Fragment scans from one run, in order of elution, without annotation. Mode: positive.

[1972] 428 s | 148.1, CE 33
88.0 3
100.9 11
101.9 43
119.0 6
121.0 7
129.0 47
129.9 100
131.0 29
147.9 4

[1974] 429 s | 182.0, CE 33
133.0 45
134.1 100
135.0 38
136.1 6
162.0 4
163.0 8
163.9 25
165.1 5

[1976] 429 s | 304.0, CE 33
199.0 19
286.8 100

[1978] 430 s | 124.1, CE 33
67.8 8
95.0 3
106.0 5
106.9 100
124.0 73

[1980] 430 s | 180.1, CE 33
132.0 11
133.1 85
134.0 100
135.0 27
150.9 5
151.9 3
161.0 11
162.0 19
163.0 89

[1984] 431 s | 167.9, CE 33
83.8 17
85.0 7
107.0 4
121.0 39
122.0 23
123.0 5
125.0 3
131.2 4
139.0 12
140.1 33
149.0 35
149.9 100
151.0 69
168.1 3

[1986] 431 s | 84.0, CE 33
83.8 100

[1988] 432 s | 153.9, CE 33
106.9 3
124.8 6
125.9 3
135.1 20
135.8 100
136.9 4
153.9 4

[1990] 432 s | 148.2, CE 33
87.9 3
100.9 10
101.9 45
102.9 4
118.9 4
121.0 5
128.9 33
130.0 100
131.0 31
148.0 3

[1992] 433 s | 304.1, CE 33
199.1 18
285.8 5
286.7 100

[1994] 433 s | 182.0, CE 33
133.1 51
134.1 100
135.0 40
136.0 5
163.0 7
163.9 26
165.0 4

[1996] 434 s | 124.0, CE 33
67.9 7
106.0 6
106.9 100
124.0 81

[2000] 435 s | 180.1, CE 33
123.1 4
132.2 14
133.1 92
134.0 86
135.1 28
146.8 4
151.0 7
152.0 4
160.9 14
162.0 28
163.1 100
180.1 3

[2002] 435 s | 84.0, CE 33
83.9 100

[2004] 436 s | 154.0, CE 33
107.0 4
125.0 4
135.8 100
136.9 3

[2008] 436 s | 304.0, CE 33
199.1 20
285.3 4
286.1 11
286.9 100

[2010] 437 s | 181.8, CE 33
133.0 49
133.9 100
135.0 41
136.1 5
163.2 10
163.9 17

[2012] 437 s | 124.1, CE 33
67.9 6
106.1 6
107.0 100
123.9 74

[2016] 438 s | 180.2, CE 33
132.0 8
133.0 76
134.1 100
135.1 25
151.0 4
152.0 3
160.8 10
161.9 15
163.0 70

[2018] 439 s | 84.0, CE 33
83.8 100

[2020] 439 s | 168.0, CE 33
83.9 11
85.0 6
120.9 42
122.1 27
123.0 7
130.1 3
136.1 3
138.9 18
140.0 27
141.0 4
148.9 36
149.9 100
151.0 63
168.0 4

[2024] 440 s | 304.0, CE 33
199.0 17
285.5 5
286.1 6
286.8 100

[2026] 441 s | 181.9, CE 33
133.0 50
134.0 100
135.0 40
136.1 5
161.9 3
163.1 8
163.9 26
165.0 4

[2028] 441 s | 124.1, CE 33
68.0 8
95.0 3
106.1 7
107.0 100
123.9 83

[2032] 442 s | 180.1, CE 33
123.0 4
131.9 11
133.0 90
133.9 100
134.9 27
151.1 7
152.0 4
160.9 15
161.9 23
163.1 99
180.0 4

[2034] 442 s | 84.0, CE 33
83.0 2
83.9 100

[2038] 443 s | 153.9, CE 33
107.0 4
125.0 5
125.9 3
134.9 13
135.7 100
153.9 4

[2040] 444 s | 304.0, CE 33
111.0 4
199.2 19
285.1 3
286.3 23
287.0 100

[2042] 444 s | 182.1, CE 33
133.0 48
134.0 100
135.1 44
136.0 6
162.1 4
163.2 9
164.0 29
165.1 5

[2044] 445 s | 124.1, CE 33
67.9 8
106.1 6
107.0 100
123.9 86

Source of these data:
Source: Nicotiana tabacum
Sample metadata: material: leaf; method: LC-MS positive ion mode, Thermo LTQ; strain: White Burley
Title: M-CMV infected Nicotiana tabacum
